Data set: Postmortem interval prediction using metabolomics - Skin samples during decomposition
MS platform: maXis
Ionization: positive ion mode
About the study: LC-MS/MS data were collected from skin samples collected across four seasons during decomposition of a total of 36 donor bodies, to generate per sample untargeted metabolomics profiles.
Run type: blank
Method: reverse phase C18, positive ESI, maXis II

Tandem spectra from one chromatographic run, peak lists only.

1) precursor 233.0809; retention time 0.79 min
- + below 8%: 96.051, 99.991, 104.997, 132.978, 160.994, 182.012, 210.959
- +++ above 33% of base peak: 233.079

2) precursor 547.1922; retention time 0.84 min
- + below 8%: 185.048, 209.161, 216.904, 233.023, 247.085, 253.023, 256.953, 337.003, 339.130, 365.132, 366.135, 407.049, 451.051, 527.070
- ++ 8-33%: 233.076, 338.110
- +++ above 33% of base peak: 337.105

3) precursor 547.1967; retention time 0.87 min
- + below 8%: 233.007, 233.034, 234.019, 234.060, 317.113, 329.185, 337.024, 337.869, 339.110, 340.143, 367.112, 390.096, 502.197
- ++ 8-33%: 233.077, 234.088, 338.108
- +++ above 33% of base peak: 337.103

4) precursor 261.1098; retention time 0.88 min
- + below 8%: 233.094
- +++ above 33% of base peak: 261.108

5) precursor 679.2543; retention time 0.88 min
- + below 8%: 105.027, 338.035, 338.089, 338.112, 339.116, 359.823, 365.035, 365.197, 365.228, 366.043, 424.082, 469.152
- ++ 8-33%: 337.050, 365.079, 366.134, 367.119
- +++ above 33% of base peak: 337.106, 365.132

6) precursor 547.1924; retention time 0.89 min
- + below 8%: 105.038, 233.011, 253.006, 261.025, 262.098, 263.038, 311.262, 323.041, 337.001, 407.066, 501.073, 508.991, 511.102, 512.799
- ++ 8-33%: 233.080, 338.095, 339.100
- +++ above 33% of base peak: 337.106

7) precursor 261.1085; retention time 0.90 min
- ++ 8-33%: 261.065
- +++ above 33% of base peak: 261.116

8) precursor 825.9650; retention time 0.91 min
- ++ 8-33%: 243.896, 245.886, 318.876, 319.921, 357.900, 419.019, 448.926, 449.911, 469.916, 509.860, 568.154, 581.943, 584.950, 693.845, 694.915, 695.998
- +++ above 33% of base peak: 693.907, 825.960

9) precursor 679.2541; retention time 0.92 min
- + below 8%: 209.048, 258.154, 285.094, 323.396, 338.062, 344.165, 366.338, 367.101, 397.244, 485.109
- ++ 8-33%: 338.114, 367.145
- +++ above 33% of base peak: 337.103, 365.134, 366.140

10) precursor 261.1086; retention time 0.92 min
- +++ above 33% of base peak: 202.049

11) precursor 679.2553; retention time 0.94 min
- + below 8%: 164.072, 244.093, 325.012, 335.014, 337.245, 338.061, 339.161, 367.141, 657.455
- ++ 8-33%: 163.062, 338.110, 366.125
- +++ above 33% of base peak: 337.106, 365.138

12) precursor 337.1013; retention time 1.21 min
- + below 8%: 284.218
- +++ above 33% of base peak: 337.103

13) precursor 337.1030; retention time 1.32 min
- + below 8%: 268.266
- +++ above 33% of base peak: 337.106

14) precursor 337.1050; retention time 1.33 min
- +++ above 33% of base peak: 151.091, 335.188

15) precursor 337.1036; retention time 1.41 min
- ++ 8-33%: 201.046
- +++ above 33% of base peak: 207.170

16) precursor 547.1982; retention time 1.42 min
- + below 8%: 163.035, 233.076, 234.074, 337.306, 338.024, 339.100, 365.115, 435.048
- ++ 8-33%: 336.159, 337.066, 338.109, 443.153
- +++ above 33% of base peak: 337.106

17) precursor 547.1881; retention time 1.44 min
- + below 8%: 276.161, 335.180, 336.953, 339.102, 413.495, 498.342
- ++ 8-33%: 233.077, 337.021, 338.089, 338.113
- +++ above 33% of base peak: 337.106

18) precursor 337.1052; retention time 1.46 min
- + below 8%: 250.050, 335.263
- +++ above 33% of base peak: 337.103

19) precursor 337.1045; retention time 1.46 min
- + below 8%: 243.851, 335.231
- ++ 8-33%: 131.864, 155.109
- +++ above 33% of base peak: 337.101

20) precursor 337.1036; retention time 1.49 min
- ++ 8-33%: 151.069
- +++ above 33% of base peak: 337.106

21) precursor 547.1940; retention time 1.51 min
- + below 8%: 155.840, 311.357, 338.788
- ++ 8-33%: 234.086, 336.949, 337.060, 337.162, 338.103, 407.007, 545.217
- +++ above 33% of base peak: 233.078, 337.101

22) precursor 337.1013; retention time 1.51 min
- ++ 8-33%: 336.999
- +++ above 33% of base peak: 337.107

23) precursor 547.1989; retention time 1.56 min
- + below 8%: 234.081, 258.871, 350.332, 351.287, 509.147
- ++ 8-33%: 233.072, 337.057
- +++ above 33% of base peak: 337.099, 338.110

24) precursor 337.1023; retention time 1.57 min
- + below 8%: 143.130
- +++ above 33% of base peak: 337.103

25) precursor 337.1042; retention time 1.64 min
- + below 8%: 336.191, 336.956
- ++ 8-33%: 337.053
- +++ above 33% of base peak: 337.105

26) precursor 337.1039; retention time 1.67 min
- ++ 8-33%: 85.402, 108.958
- +++ above 33% of base peak: 337.101

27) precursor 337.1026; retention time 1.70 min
- ++ 8-33%: 313.206
- +++ above 33% of base peak: 337.103

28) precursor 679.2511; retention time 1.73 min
- + below 8%: 114.055, 149.057, 165.085, 288.796, 309.667, 336.983, 338.063, 353.117, 366.093, 367.132, 367.963, 381.056, 635.295
- ++ 8-33%: 337.055, 338.118, 366.139
- +++ above 33% of base peak: 337.107, 365.135

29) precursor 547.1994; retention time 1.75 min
- + below 8%: 234.061, 333.108, 339.112, 513.174
- ++ 8-33%: 208.143, 233.079, 338.093, 338.124
- +++ above 33% of base peak: 337.104

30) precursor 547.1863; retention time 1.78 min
- + below 8%: 176.975, 233.005, 233.806, 331.134, 339.117
- ++ 8-33%: 233.088, 234.080, 336.986, 337.023, 338.100
- +++ above 33% of base peak: 337.104

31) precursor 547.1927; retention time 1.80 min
- + below 8%: 233.057, 337.184, 339.092, 418.224, 516.165
- ++ 8-33%: 233.084, 337.044, 338.064, 338.106
- +++ above 33% of base peak: 337.100

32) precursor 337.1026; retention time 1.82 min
- ++ 8-33%: 295.178
- +++ above 33% of base peak: 337.105

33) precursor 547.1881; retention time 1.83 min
- + below 8%: 233.100, 336.974, 337.683, 339.911, 399.069, 544.206
- ++ 8-33%: 233.034, 233.069, 234.069, 338.078, 338.115
- +++ above 33% of base peak: 337.099

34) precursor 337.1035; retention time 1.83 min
- + below 8%: 336.352
- ++ 8-33%: 336.831, 337.071
- +++ above 33% of base peak: 337.101

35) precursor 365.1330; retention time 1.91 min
- + below 8%: 364.835
- ++ 8-33%: 365.028, 365.095
- +++ above 33% of base peak: 365.129

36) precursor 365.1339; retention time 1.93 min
- ++ 8-33%: 362.117
- +++ above 33% of base peak: 243.105, 285.097, 319.140

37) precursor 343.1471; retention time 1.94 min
- ++ 8-33%: 106.044, 162.982, 293.090
- +++ above 33% of base peak: 105.033, 163.075

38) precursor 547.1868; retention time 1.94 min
- + below 8%: 334.973, 339.106, 407.020, 503.050, 513.154
- ++ 8-33%: 233.080, 291.024, 338.038, 338.114
- +++ above 33% of base peak: 337.099

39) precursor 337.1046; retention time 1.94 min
- ++ 8-33%: 336.968
- +++ above 33% of base peak: 337.103

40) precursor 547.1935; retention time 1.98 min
- + below 8%: 261.021, 283.026, 339.091, 511.499
- ++ 8-33%: 233.041, 233.077, 337.060, 338.104
- +++ above 33% of base peak: 337.105

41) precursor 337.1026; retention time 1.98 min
- + below 8%: 335.183
- +++ above 33% of base peak: 337.103

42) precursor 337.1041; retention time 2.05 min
- ++ 8-33%: 313.209
- +++ above 33% of base peak: 337.103

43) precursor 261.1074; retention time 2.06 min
- ++ 8-33%: 207.196, 242.148
- +++ above 33% of base peak: 261.106

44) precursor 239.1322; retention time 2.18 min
- ++ 8-33%: 105.018, 158.933, 164.079, 179.192
- +++ above 33% of base peak: 163.081

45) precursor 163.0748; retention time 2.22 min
- +++ above 33% of base peak: 105.016

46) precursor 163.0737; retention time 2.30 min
- ++ 8-33%: 105.033
- +++ above 33% of base peak: 163.076

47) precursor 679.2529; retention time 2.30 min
- + below 8%: 149.062, 234.080, 333.859, 338.077, 338.118, 345.153, 367.061, 367.136, 397.050, 485.079, 495.281
- ++ 8-33%: 366.101, 366.147
- +++ above 33% of base peak: 337.103, 365.132

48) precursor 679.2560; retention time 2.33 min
- + below 8%: 219.060, 243.098, 312.177, 315.116, 337.040, 365.033, 367.148, 367.174, 407.021, 531.282, 615.905
- ++ 8-33%: 338.106, 366.136
- +++ above 33% of base peak: 337.105, 365.137

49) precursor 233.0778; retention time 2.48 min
- +++ above 33% of base peak: 192.847

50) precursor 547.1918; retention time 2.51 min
- + below 8%: 234.034, 234.085, 336.989, 337.331, 338.038, 339.132, 365.085, 407.122, 426.018
- ++ 8-33%: 233.077, 337.017, 338.103
- +++ above 33% of base peak: 337.103

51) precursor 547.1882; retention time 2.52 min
- + below 8%: 233.040, 234.968, 238.989, 253.008, 261.102, 266.330, 336.955, 365.020, 399.081, 499.130, 528.285
- ++ 8-33%: 233.080, 337.006, 338.111, 339.115
- +++ above 33% of base peak: 337.104

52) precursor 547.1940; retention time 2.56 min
- + below 8%: 209.052, 233.023, 234.079, 235.098, 268.331, 336.194, 337.959, 338.006, 338.058, 339.109, 372.107, 511.174
- ++ 8-33%: 233.059, 233.081, 338.107
- +++ above 33% of base peak: 337.101

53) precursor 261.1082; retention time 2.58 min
- + below 8%: 243.160
- ++ 8-33%: 205.044, 221.048
- +++ above 33% of base peak: 261.112

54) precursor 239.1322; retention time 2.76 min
- ++ 8-33%: 104.983, 105.011, 142.050, 233.101
- +++ above 33% of base peak: 105.040, 163.075

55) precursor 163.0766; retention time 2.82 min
- +++ above 33% of base peak: 105.033

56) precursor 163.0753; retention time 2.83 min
- ++ 8-33%: 91.047, 105.036
- +++ above 33% of base peak: 163.078

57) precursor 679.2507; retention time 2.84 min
- + below 8%: 338.062, 338.119, 339.102, 365.031, 367.147, 653.032
- ++ 8-33%: 338.098, 366.136
- +++ above 33% of base peak: 337.100, 365.136

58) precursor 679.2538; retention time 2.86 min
- + below 8%: 365.050, 366.058
- ++ 8-33%: 338.105, 366.138
- +++ above 33% of base peak: 337.101, 365.134

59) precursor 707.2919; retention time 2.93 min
- + below 8%: 128.987, 219.012, 253.007, 344.130, 408.026, 430.053, 435.179, 441.058, 459.157, 480.381, 484.588, 613.037
- ++ 8-33%: 337.109, 362.192, 365.074, 409.044
- +++ above 33% of base peak: 365.136, 366.140

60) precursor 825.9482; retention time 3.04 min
- +++ above 33% of base peak: 226.182, 250.830, 262.882, 275.923, 297.079, 321.942, 335.175, 337.904, 338.922, 358.889, 467.913, 531.294, 560.178, 561.918, 582.879, 609.289, 693.935, 712.918

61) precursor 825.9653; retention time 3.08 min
- ++ 8-33%: 228.919, 279.966, 293.036, 335.907, 336.876, 337.889, 353.970, 376.973, 384.875, 401.198, 453.133, 469.900, 546.242, 611.910, 693.943, 727.545, 823.012
- +++ above 33% of base peak: 825.965

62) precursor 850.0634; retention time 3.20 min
- ++ 8-33%: 164.911, 173.995, 175.988, 250.919, 320.912, 451.738, 469.152, 508.959, 609.266, 655.997, 656.966, 676.960, 807.930, 808.989, 809.049
- +++ above 33% of base peak: 675.996, 808.007, 850.061

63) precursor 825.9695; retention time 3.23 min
- +++ above 33% of base peak: 178.993, 248.902, 263.903, 283.886, 309.071, 345.972, 356.872, 444.912, 467.927, 549.078, 561.863, 563.825, 597.211, 623.623, 630.954, 693.945, 695.907, 715.966

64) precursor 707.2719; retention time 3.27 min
- + below 8%: 267.055, 268.990, 323.079, 333.950, 337.105, 364.972, 367.144, 373.072, 390.017, 410.030, 612.132
- ++ 8-33%: 337.072, 365.062, 366.139, 389.025, 407.039, 409.058
- +++ above 33% of base peak: 365.134

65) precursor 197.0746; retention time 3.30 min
- ++ 8-33%: 104.989, 105.035, 175.962
- +++ above 33% of base peak: 197.078

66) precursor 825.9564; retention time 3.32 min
- ++ 8-33%: 243.901, 250.006, 281.081, 303.915, 358.895, 367.931, 389.019, 409.008, 468.854, 511.185, 525.962, 539.373, 581.930, 609.305, 658.992, 700.927, 711.974
- +++ above 33% of base peak: 825.953

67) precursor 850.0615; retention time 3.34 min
- ++ 8-33%: 117.063, 178.982, 244.890, 245.950, 431.784, 445.083, 491.029, 523.459, 543.905, 550.807, 580.839, 610.299, 695.964, 807.828, 809.011, 818.991
- +++ above 33% of base peak: 807.950, 808.005

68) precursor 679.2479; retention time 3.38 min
- + below 8%: 339.106, 365.032, 367.127, 485.049
- ++ 8-33%: 338.108, 366.144
- +++ above 33% of base peak: 337.102, 365.134

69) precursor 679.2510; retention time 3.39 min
- + below 8%: 243.109, 337.038, 338.065, 339.112, 367.143
- ++ 8-33%: 338.110, 366.137
- +++ above 33% of base peak: 337.105, 365.135

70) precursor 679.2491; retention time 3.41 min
- + below 8%: 161.017, 367.140
- ++ 8-33%: 338.105, 366.139
- +++ above 33% of base peak: 337.105, 365.135

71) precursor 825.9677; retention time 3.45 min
- +++ above 33% of base peak: 225.916, 238.960, 245.901, 254.920, 317.907, 335.912, 337.902, 345.946, 355.902, 357.235, 360.899, 371.083, 389.123, 471.913, 581.936, 583.947, 669.224, 693.988

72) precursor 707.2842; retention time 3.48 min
- + below 8%: 215.025, 243.081, 247.023, 268.060, 301.125, 338.110, 367.065, 371.061, 378.978, 394.103, 408.048, 409.030, 409.063, 668.995
- ++ 8-33%: 337.104, 365.046, 366.134
- +++ above 33% of base peak: 365.138

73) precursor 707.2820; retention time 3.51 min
- + below 8%: 337.039, 338.006, 359.195, 366.082, 367.157, 395.066, 409.007, 410.051, 411.056, 496.050, 513.072, 515.155, 609.282
- ++ 8-33%: 365.049, 366.143, 408.057, 409.057
- +++ above 33% of base peak: 365.134

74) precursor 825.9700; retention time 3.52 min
- ++ 8-33%: 236.969, 247.005, 248.875, 263.915, 335.928, 339.900, 399.120, 447.918, 469.891, 477.152, 508.798, 510.830, 511.174, 512.949, 581.918, 693.932, 712.987
- +++ above 33% of base peak: 825.979
